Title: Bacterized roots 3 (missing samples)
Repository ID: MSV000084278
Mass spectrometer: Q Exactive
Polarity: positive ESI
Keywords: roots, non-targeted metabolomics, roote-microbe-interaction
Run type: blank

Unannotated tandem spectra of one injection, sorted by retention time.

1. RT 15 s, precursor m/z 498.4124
153.0025 12.5, 155.0181 21.1, 171.0129 100.0, 223.1165 5.0, 239.1115 16.5, 391.3036 8.8, 475.3971 20.9

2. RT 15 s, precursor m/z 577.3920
240.9454 6.2, 240.9822 58.3, 242.9984 4.8, 254.9622 100.0, 254.9986 48.8, 256.9768 36.6, 257.0152 7.1, 258.9931 10.6, 268.9771 40.3, 270.9931 18.5, 272.9729 18.5, 273.0070 4.9, 274.9868 32.2, 289.0048 11.2, 325.0749 61.2, 325.1093 4.2, 327.0896 16.1, 339.0554 9.9, 339.0923 34.8, 341.0706 8.6, 341.1057 7.0, 343.0868 6.5, 355.0845 4.4, 359.0816 5.6, 409.1691 51.3, 411.1844 15.4, 423.1840 22.5, 425.2002 8.9, 441.1983 4.3, 493.2597 26.0, 495.2762 17.7, 509.2964 13.5

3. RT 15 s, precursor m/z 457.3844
153.0024 11.1, 155.0181 21.5, 171.0129 100.0, 239.1115 12.9, 391.3033 6.1

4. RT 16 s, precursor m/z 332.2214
154.9979 6.3, 157.0139 65.0, 171.0134 4.7, 171.0294 16.4, 172.0136 4.8, 173.0087 100.0, 185.0455 10.2, 223.0963 6.0, 225.1125 70.5, 241.1073 70.1, 243.1223 5.5, 248.1277 5.0, 309.2064 24.7

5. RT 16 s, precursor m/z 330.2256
153.0024 12.5, 155.0181 19.0, 171.0129 100.0, 221.1008 5.8, 223.1165 11.6, 239.1115 40.8, 307.2101 30.3

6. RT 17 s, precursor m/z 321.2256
151.0231 6.1, 153.0387 21.2, 167.0179 17.5, 169.0336 43.0, 171.0128 10.4, 185.0284 65.9, 219.1215 5.0, 235.1164 7.0, 237.1322 73.6, 253.1270 15.5, 303.2149 13.2, 321.2256 100.0

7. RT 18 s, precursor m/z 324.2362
153.0025 8.1, 155.0181 10.9, 171.0129 66.4, 221.1008 6.8, 223.1166 13.8, 239.1114 47.0, 289.1992 9.7, 307.2100 100.0

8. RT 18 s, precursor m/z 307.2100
153.0023 11.1, 155.0181 17.9, 171.0129 100.0, 221.1010 6.4, 223.1168 14.5, 239.1115 44.9, 307.2102 38.2

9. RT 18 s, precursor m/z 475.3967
153.0022 13.2, 155.0182 20.9, 171.0129 100.0, 223.1164 6.9, 239.1115 18.0, 255.9614 4.4, 391.3030 11.6, 475.3964 32.7

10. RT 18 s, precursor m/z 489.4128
89.0592 4.7, 151.0235 7.9, 153.0028 3.7, 153.0387 26.2, 155.0182 4.2, 167.0180 21.4, 169.0335 52.2, 171.0130 15.0, 185.0284 79.5, 237.1322 35.9, 253.1264 10.1, 405.3189 21.8, 471.4005 5.7, 489.4123 100.0

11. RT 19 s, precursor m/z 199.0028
84.9593 42.8, 102.9696 8.6, 125.0017 4.1, 125.9854 6.1, 143.9960 17.2, 148.9762 100.0, 199.0027 65.1

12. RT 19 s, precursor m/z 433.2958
197.0103 17.8, 198.9895 10.4, 213.0051 27.6, 214.9844 38.9, 229.0001 100.0, 230.9799 8.7, 231.0152 4.0, 232.9951 24.4, 247.0106 35.2, 248.9901 9.0, 267.0883 18.3, 281.1036 17.5, 283.0832 13.0, 297.0987 11.1, 299.0771 9.5, 351.1811 4.3, 433.2958 65.4

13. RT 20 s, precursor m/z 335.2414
151.0236 5.0, 153.0388 20.1, 167.0180 17.0, 169.0337 40.1, 171.0129 5.9, 185.0285 64.6, 194.9394 6.2, 212.9498 6.5, 219.1218 4.2, 235.1169 5.0, 237.1323 74.4, 253.1271 13.2, 303.2154 13.9, 321.2257 100.0

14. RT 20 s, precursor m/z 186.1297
75.0258 14.2, 77.0050 7.5, 79.0207 34.1, 80.9999 6.3, 84.9593 13.3, 88.9678 6.2, 93.0361 39.0, 95.0153 22.5, 100.9664 7.4, 107.0516 10.7, 109.9580 15.6, 114.9709 4.0, 115.9528 6.4, 116.9608 5.2, 117.9798 6.2, 121.0670 4.1, 128.9499 51.7, 132.9559 7.0, 133.9635 8.6, 134.9710 4.8, 145.1034 22.2, 146.9604 46.5, 150.9662 4.1, 162.9660 10.4, 162.9909 10.4, 163.1139 100.0, 181.1245 7.0, 186.1287 11.2

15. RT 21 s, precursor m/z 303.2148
84.9593 13.2, 151.0229 6.4, 153.0388 35.9, 166.9453 13.9, 167.0182 15.7, 169.0337 57.3, 171.0133 20.5, 184.9556 10.9, 185.0285 100.0, 194.9393 58.9, 205.0011 4.7, 212.9503 52.2, 217.9553 23.0, 235.1162 6.4, 235.9659 8.7, 237.1326 67.5, 238.8753 7.7, 238.9434 5.8, 248.8992 12.8, 253.1279 13.8, 256.8824 15.6, 266.9100 10.6, 279.9170 19.6

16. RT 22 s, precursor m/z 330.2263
153.0025 10.2, 155.0180 18.7, 171.0129 100.0, 221.1023 5.8, 223.1165 10.3, 239.1115 36.1, 307.2102 29.1

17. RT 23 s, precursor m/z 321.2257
151.0231 5.6, 153.0389 22.7, 167.0180 17.2, 169.0337 42.7, 171.0130 9.1, 185.0285 68.8, 219.1216 4.7, 235.1172 7.1, 237.1323 71.8, 253.1270 15.0, 303.2149 11.6, 321.2257 100.0

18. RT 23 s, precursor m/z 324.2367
153.0023 9.3, 155.0177 10.8, 171.0129 63.8, 221.1008 6.6, 223.1167 13.3, 239.1115 43.7, 289.1995 9.7, 307.2100 100.0

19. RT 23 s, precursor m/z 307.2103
153.0024 9.4, 155.0182 18.2, 171.0129 100.0, 221.1009 5.5, 223.1169 11.2, 239.1116 42.7, 307.2101 37.1

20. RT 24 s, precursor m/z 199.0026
84.9593 12.6, 125.0017 6.9, 143.9959 5.6, 148.9762 100.0, 158.0018 4.1, 171.9919 4.2, 199.0027 62.3

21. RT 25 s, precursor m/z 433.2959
197.0104 16.2, 198.9897 11.8, 213.0051 28.7, 214.9845 37.8, 229.0001 100.0, 230.9791 9.4, 231.0153 4.8, 232.9951 22.2, 247.0107 33.7, 248.9904 10.5, 267.0887 16.3, 281.1039 20.4, 283.0830 11.4, 297.0984 10.8, 299.0788 7.9, 433.2957 68.2

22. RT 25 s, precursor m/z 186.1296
75.0259 14.0, 77.0050 5.0, 79.0207 29.2, 81.0000 4.8, 84.9593 10.8, 88.9679 4.7, 93.0361 39.5, 95.0153 21.9, 107.0516 9.3, 121.9654 4.4, 128.9500 39.2, 145.1034 20.0, 146.9604 33.7, 162.9914 15.0, 163.1139 100.0, 181.1244 6.8, 186.1284 10.7

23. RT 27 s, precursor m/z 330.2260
153.0026 11.2, 155.0181 18.9, 171.0130 100.0, 221.1010 5.2, 223.1168 12.3, 239.1115 39.1, 307.2102 29.3

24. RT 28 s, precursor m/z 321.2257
84.9594 3.6, 151.0233 5.6, 153.0389 19.6, 167.0181 16.4, 169.0337 43.4, 171.0130 10.6, 185.0285 63.7, 194.9394 14.3, 212.9498 12.7, 217.9555 11.5, 219.1217 3.1, 235.1166 5.7, 235.9654 4.3, 237.1323 71.0, 253.1273 13.2, 303.2144 10.4, 321.2258 100.0

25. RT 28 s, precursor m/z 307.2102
153.0024 11.1, 155.0180 18.4, 171.0129 100.0, 221.1010 4.4, 223.1167 13.2, 239.1115 43.5, 307.2101 34.6

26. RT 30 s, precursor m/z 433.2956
197.0105 21.3, 198.9896 10.7, 213.0052 33.1, 214.9844 39.9, 229.0003 100.0, 230.9799 9.2, 231.0151 4.8, 232.9949 22.3, 247.0107 46.1, 248.9902 12.7, 267.0887 21.5, 281.1039 20.6, 283.0836 14.4, 296.9014 5.0, 297.0988 11.9, 299.0771 9.8, 351.1812 4.1, 433.2959 79.4

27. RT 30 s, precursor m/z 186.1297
75.0258 13.4, 77.0051 5.8, 79.0207 30.3, 80.9999 5.4, 84.9593 9.0, 93.0361 37.2, 95.0153 22.2, 107.0516 9.8, 121.0672 4.5, 121.9655 6.8, 128.9500 14.6, 145.1034 20.5, 146.9604 12.3, 162.9915 17.1, 163.1139 100.0, 181.1243 7.4, 186.1288 9.1

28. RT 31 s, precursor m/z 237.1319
151.0233 19.2, 169.0338 100.0, 171.0306 4.0, 172.9521 8.2, 190.9617 4.1, 213.9207 4.5, 237.1317 30.9

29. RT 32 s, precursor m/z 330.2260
153.0024 11.1, 155.0181 17.9, 171.0129 100.0, 221.1010 6.1, 223.1167 11.2, 239.1115 39.7, 307.2100 29.1

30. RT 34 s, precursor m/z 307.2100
153.0024 11.8, 155.0181 19.2, 171.0129 100.0, 221.1012 5.8, 223.1167 11.2, 239.1115 41.9, 307.2100 36.9
